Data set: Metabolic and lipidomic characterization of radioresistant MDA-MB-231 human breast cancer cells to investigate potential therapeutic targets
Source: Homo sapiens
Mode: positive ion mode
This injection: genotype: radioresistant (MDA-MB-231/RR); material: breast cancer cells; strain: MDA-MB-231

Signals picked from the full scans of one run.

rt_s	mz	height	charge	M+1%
43	1035.7	3.1e4	1	91
43	627.4	2.8e4	-	-
43	795.6	2.4e4	-	-
43	533.3	2.4e4	-	-
43	832.3	2.3e4	-	-
43	748.4	2.3e4	-	-
43	1014.2	4.0e4	-	-
43	1014.5	3.1e4	-	-
43	720.0	2.8e4	-	-
43	622.9	2.5e4	-	-
43	832.1	2.5e4	-	-
43	812.8	2.4e4	-	-
43	702.6	2.1e4	-	-
43	598.9	2.1e4	-	-
43	1069.8	2.0e4	-	-
43	596.4	2.0e4	-	-
43	785.4	3.7e4	-	-
43	822.7	2.7e4	-	-
43	599.7	2.6e4	-	-
43	630.8	2.2e4	-	-
43	679.9	2.2e4	-	-
43	817.6	4.1e4	-	-
43	576.6	3.7e4	-	-
43	1014.1	3.6e4	1	55
43	944.0	2.5e4	1	73
43	703.4	2.4e4	-	-
43	687.0	2.3e4	-	-
43	586.1	2.2e4	-	-
43	532.1	4.2e4	1	43
43	585.1	3.4e4	-	-
43	833.7	2.6e4	-	-
43	782.8	2.5e4	-	-
43	1033.4	2.3e4	-	-
43	609.5	3.1e4	-	-
43	793.1	2.3e4	-	-
43	508.8	2.3e4	-	-
43	985.7	2.1e4	-	-
44	733.6	3.6e4	-	-
44	776.7	2.6e4	1	52
44	504.6	2.1e4	-	-
44	749.6	2.0e4	-	-
44	985.3	3.1e4	-	-
44	623.1	2.4e4	-	-
44	593.5	2.3e4	-	-
44	810.4	2.3e4	-	-
44	1168.3	2.3e4	1	83
44	797.5	2.3e4	-	-
44	828.3	2.2e4	-	-
44	895.7	3.0e4	-	-
44	766.4	2.5e4	-	-
44	592.2	2.3e4	-	-
44	824.1	2.2e4	-	-
44	815.1	4.0e4	-	-
44	1026.7	2.2e4	-	-
44	719.2	2.0e4	-	-
44	825.0	2.9e4	-	-
44	750.3	2.8e4	-	-
44	811.7	2.5e4	-	-
44	778.3	2.4e4	-	-
44	1042.1	2.2e4	1	81
44	480.6	2.2e4	-	-
44	585.0	3.1e4	-	-
44	784.2	2.5e4	-	-
44	812.7	2.5e4	-	-
44	508.7	3.8e4	-	-
44	624.6	2.9e4	-	-
44	607.1	2.9e4	-	-
44	641.0	2.7e4	-	-
44	1036.6	2.6e4	-	-
44	749.1	2.3e4	-	-
44	632.7	2.1e4	-	-
45	684.1	2.9e4	-	-
45	484.7	2.3e4	-	-
45	1036.9	2.2e4	-	-
45	578.9	4.3e4	-	-
45	523.3	2.4e4	-	-
45	744.6	2.4e4	-	-
45	643.1	2.2e4	-	-
45	641.6	2.1e4	-	-
45	817.2	3.8e4	-	-
45	774.6	3.4e4	-	-
45	762.8	3.1e4	-	-
45	1034.7	2.7e4	-	-
45	615.2	2.6e4	1	47
45	562.6	2.4e4	-	-
45	783.6	2.3e4	-	-
45	1015.5	2.3e4	1	58
45	719.4	2.1e4	-	-
45	812.4	2.0e4	-	-
45	790.5	2.8e4	-	-
45	721.2	2.7e4	-	-
45	822.3	2.6e4	-	-
45	706.5	2.2e4	1	66
45	647.2	2.1e4	-	-
45	532.4	4.0e4	-	-
45	624.8	3.3e4	-	-
45	772.9	2.7e4	-	-
45	686.2	2.4e4	-	-
45	809.2	2.1e4	-	-
45	685.2	2.0e4	-	-
45	579.1	3.8e4	-	-
45	832.9	3.6e4	-	-
45	522.5	2.5e4	-	-
45	896.7	2.4e4	-	-
45	522.5	2.3e4	-	-
45	485.0	2.1e4	-	-
45	612.9	4.0e4	-	-
45	782.5	3.4e4	-	-
45	579.4	3.0e4	-	-
45	813.6	3.0e4	-	-
45	733.3	2.9e4	-	-
45	810.6	2.9e4	-	-
45	748.6	2.9e4	-	-
45	566.4	2.2e4	-	-
45	719.8	2.1e4	-	-
45	686.4	2.0e4	-	-
45	1008.7	2.9e4	-	-
45	734.3	2.8e4	-	-
45	504.5	2.4e4	-	-
45	537.2	2.3e4	-	-
46	593.1	4.0e4	-	-
46	895.8	3.7e4	-	-
46	822.4	3.0e4	-	-
46	792.4	2.8e4	1	59
46	564.2	2.8e4	-	-
46	685.0	2.4e4	-	-
46	833.6	2.3e4	-	-
46	836.5	2.2e4	-	-
46	703.9	2.1e4	-	-
46	735.7	2.0e4	-	-
46	808.4	3.3e4	-	-
46	611.8	3.2e4	-	-
46	773.2	2.6e4	-	-
46	814.5	2.6e4	-	-
46	835.2	2.4e4	-	-
46	608.9	4.2e4	-	-
46	798.4	2.8e4	-	-
46	768.3	2.6e4	-	-
46	641.0	2.4e4	-	-
46	1007.3	2.2e4	-	-
46	596.9	2.1e4	-	-
46	983.9	2.1e4	-	-
46	563.2	4.4e4	1	56
46	814.7	3.1e4	-	-
46	778.4	2.7e4	-	-
46	827.1	2.4e4	1	75
46	777.7	2.1e4	-	-
46	616.3	2.0e4	-	-
46	533.3	2.0e4	-	-
46	820.5	3.6e4	1	68
46	590.9	3.0e4	-	-
46	707.6	2.6e4	-	-
46	684.1	2.5e4	-	-
46	794.2	2.3e4	-	-
46	531.7	2.1e4	-	-
46	944.2	2.1e4	-	-
46	639.2	2.4e4	-	-
46	832.2	2.3e4	-	-
46	704.4	2.2e4	-	-
46	684.3	3.0e4	-	-
46	823.6	2.4e4	-	-
46	586.4	2.2e4	-	-
46	762.6	3.2e4	-	-
46	721.3	2.8e4	-	-
46	614.9	2.7e4	1	56
46	822.8	2.6e4	-	-
46	613.4	2.5e4	-	-
46	562.7	2.4e4	-	-
46	580.6	2.2e4	-	-
46	826.4	2.1e4	-	-
46	822.1	2.1e4	-	-
46	1039.1	2.0e4	1	81
47	595.8	3.0e4	-	-
47	798.8	2.9e4	-	-
47	579.5	2.8e4	-	-
47	630.9	2.3e4	-	-
47	580.8	2.2e4	-	-
47	746.4	3.7e4	1	51
47	808.6	3.3e4	-	-
47	774.2	2.4e4	-	-
47	508.7	3.5e4	-	-
47	612.2	3.1e4	-	-
47	607.5	2.9e4	-	-
47	733.8	2.9e4	-	-
47	626.4	2.6e4	-	-
47	768.8	2.2e4	-	-
47	813.6	2.2e4	-	-
47	799.2	3.5e4	-	-
47	579.9	2.8e4	-	-
47	985.4	2.7e4	-	-
47	607.3	2.6e4	-	-
47	828.2	2.6e4	1	64
47	615.3	2.5e4	-	-
47	824.0	2.1e4	-	-
47	1169.6	2.0e4	-	-
47	721.3	2.7e4	1	61
47	1169.3	2.4e4	-	-
47	613.9	2.1e4	-	-
47	1055.5	2.0e4	1	76
47	592.9	4.4e4	-	-
47	1014.5	3.9e4	-	-
47	768.5	3.4e4	-	-
47	834.7	3.0e4	-	-
47	824.7	2.3e4	-	-
47	721.6	2.2e4	-	-
47	759.1	3.7e4	-	-
47	624.9	3.1e4	-	-
47	815.6	3.1e4	-	-
47	834.1	2.8e4	-	-
47	776.3	2.7e4	-	-
47	794.4	2.3e4	-	-
47	748.1	2.1e4	-	-
47	809.6	2.0e4	-	-
47	805.3	4.0e4	-	-
47	775.7	2.4e4	-	-
47	617.0	2.1e4	-	-
47	565.0	2.1e4	-	-
47	1032.9	2.1e4	-	-
48	895.7	3.2e4	-	-
48	831.9	3.0e4	-	-
48	896.3	2.9e4	-	-
48	832.3	2.8e4	-	-
48	795.7	2.4e4	-	-
48	522.3	2.4e4	-	-
48	744.4	2.3e4	-	-
48	532.1	3.1e4	-	-
48	1034.3	2.6e4	1	96
48	809.6	2.2e4	-	-
48	671.2	2.2e4	-	-
48	600.8	2.0e4	-	-
48	579.6	2.7e4	1	57
48	703.2	2.4e4	-	-
48	640.5	2.4e4	-	-
48	777.2	2.3e4	-	-
48	522.5	2.3e4	-	-
48	590.2	2.1e4	-	-
48	608.6	4.4e4	-	-
48	835.0	2.7e4	-	-
48	642.7	2.4e4	-	-
48	985.4	3.3e4	-	-
48	734.5	3.2e4	-	-
48	833.3	3.1e4	1	67
48	806.4	2.4e4	-	-
48	718.4	2.2e4	-	-
48	792.4	2.5e4	1	61
48	745.4	2.4e4	-	-
48	707.5	2.4e4	-	-
48	577.9	3.7e4	-	-
48	1035.4	2.6e4	-	-
48	606.5	2.2e4	-	-
48	793.0	2.0e4	-	-
48	760.0	3.8e4	-	-
48	798.8	3.3e4	-	-
48	580.7	2.6e4	-	-
48	1034.0	2.6e4	1	75
48	748.5	2.5e4	-	-
48	575.6	2.3e4	-	-
48	811.1	2.1e4	-	-
48	480.7	2.1e4	-	-
48	1037.5	2.0e4	-	-
49	794.7	2.3e4	-	-
49	638.2	2.2e4	-	-
49	783.4	2.2e4	-	-
49	1168.2	2.1e4	-	-
49	706.8	2.0e4	-	-
49	773.4	2.0e4	-	-
49	812.0	2.1e4	-	-
49	791.7	2.1e4	-	-
49	815.1	3.7e4	-	-
49	895.3	3.1e4	-	-
49	813.0	2.6e4	-	-
49	735.8	2.1e4	-	-
49	625.4	2.6e4	-	-
49	485.1	2.6e4	-	-
49	985.5	2.1e4	-	-
49	757.8	2.0e4	-	-
49	799.7	3.3e4	-	-
49	824.4	2.7e4	-	-
49	1168.3	2.6e4	-	-
49	484.6	2.0e4	-	-
49	626.6	3.0e4	-	-
49	832.0	2.6e4	-	-
49	623.1	2.5e4	-	-
49	1008.6	2.4e4	-	-
49	639.3	2.1e4	-	-
49	1026.4	2.0e4	-	-
49	577.5	2.7e4	-	-
49	735.3	2.6e4	-	-
49	617.0	2.6e4	-	-
49	835.9	2.2e4	-	-
49	537.4	2.2e4	-	-
49	797.9	2.2e4	-	-
49	763.0	2.1e4	-	-
49	783.1	2.1e4	-	-
49	640.2	2.0e4	-	-
49	818.2	4.5e4	-	-
49	775.1	3.2e4	-	-
49	798.6	3.0e4	-	-
49	1043.3	2.4e4	-	-
49	684.2	2.1e4	-	-
50	759.0	3.9e4	-	-
50	508.7	3.7e4	-	-
50	814.6	3.1e4	-	-
50	1169.3	2.3e4	-	-
50	642.8	2.2e4	-	-
50	624.4	2.9e4	-	-
50	810.3	2.4e4	-	-
50	670.7	2.0e4	-	-
50	815.0	3.7e4	-	-
50	1027.9	2.4e4	-	-
50	783.8	2.3e4	-	-
50	830.7	2.1e4	-	-
50	785.0	4.4e4	-	-
50	789.7	4.3e4	-	-
50	784.8	3.7e4	-	-
50	832.6	3.2e4	-	-
50	622.6	2.8e4	-	-
50	796.5	2.7e4	-	-
50	778.2	2.5e4	-	-
50	592.0	2.5e4	-	-
50	611.8	3.3e4	-	-
50	784.3	3.2e4	-	-
50	799.7	3.0e4	-	-
50	747.5	2.8e4	-	-
50	1036.4	2.7e4	-	-
50	768.5	2.5e4	-	-
50	532.3	3.5e4	-	-
50	593.9	3.2e4	-	-
50	746.8	2.9e4	-	-
50	625.6	2.4e4	-	-
50	686.9	2.2e4	-	-
50	719.4	2.1e4	-	-
50	586.1	2.1e4	1	57
50	535.2	2.1e4	-	-
50	730.5	2.0e4	-	-
50	797.1	3.0e4	-	-
50	703.5	3.0e4	1	68
50	594.2	3.7e4	-	-
50	734.6	3.2e4	-	-
50	835.1	3.2e4	-	-
50	774.9	3.2e4	-	-
50	985.2	3.1e4	-	-
50	591.1	2.9e4	-	-
50	986.6	2.4e4	1	90
50	719.5	2.1e4	-	-
50	793.4	2.1e4	-	-
51	1034.1	2.6e4	-	-
51	780.5	2.5e4	1	50
51	780.8	2.3e4	1	53
51	766.2	2.0e4	-	-
51	616.5	2.7e4	-	-
51	752.5	2.5e4	-	-
51	580.7	2.5e4	-	-
51	1041.4	2.1e4	-	-
51	721.1	2.8e4	-	-
51	676.3	2.5e4	-	-
51	686.1	2.1e4	-	-
51	626.9	3.4e4	-	-
51	703.7	2.9e4	-	-
51	790.9	2.6e4	-	-
51	675.9	2.3e4	-	-
51	1072.2	2.2e4	-	-
51	759.0	3.3e4	-	-
51	773.1	2.6e4	-	-
51	824.9	2.6e4	-	-
51	805.6	2.4e4	-	-
51	718.4	2.3e4	-	-
51	614.1	2.2e4	-	-
51	1035.5	2.1e4	-	-
51	564.7	2.1e4	-	-
51	784.3	3.0e4	-	-
51	1040.6	2.6e4	-	-
51	774.4	2.4e4	-	-
51	734.1	2.2e4	-	-
51	585.2	3.3e4	-	-
51	823.1	3.1e4	-	-
51	625.0	3.0e4	-	-
51	820.9	3.0e4	-	-
51	776.1	2.4e4	-	-
51	922.5	2.2e4	-	-
51	565.1	2.1e4	-	-
51	810.7	3.0e4	-	-
51	480.6	2.3e4	-	-
52	704.5	2.7e4	-	-
52	641.8	2.1e4	-	-
52	757.9	2.1e4	-	-
52	768.5	3.9e4	1	56
52	685.9	2.7e4	-	-
52	641.0	2.6e4	-	-
52	831.8	2.5e4	-	-
52	614.6	2.1e4	-	-
52	576.3	3.5e4	-	-
52	608.2	3.4e4	-	-
52	806.7	2.5e4	1	58
52	607.7	2.4e4	-	-
52	826.7	2.3e4	-	-
52	1038.3	2.1e4	-	-
52	533.3	2.1e4	-	-
52	796.3	3.1e4	-	-
52	748.5	2.8e4	1	56
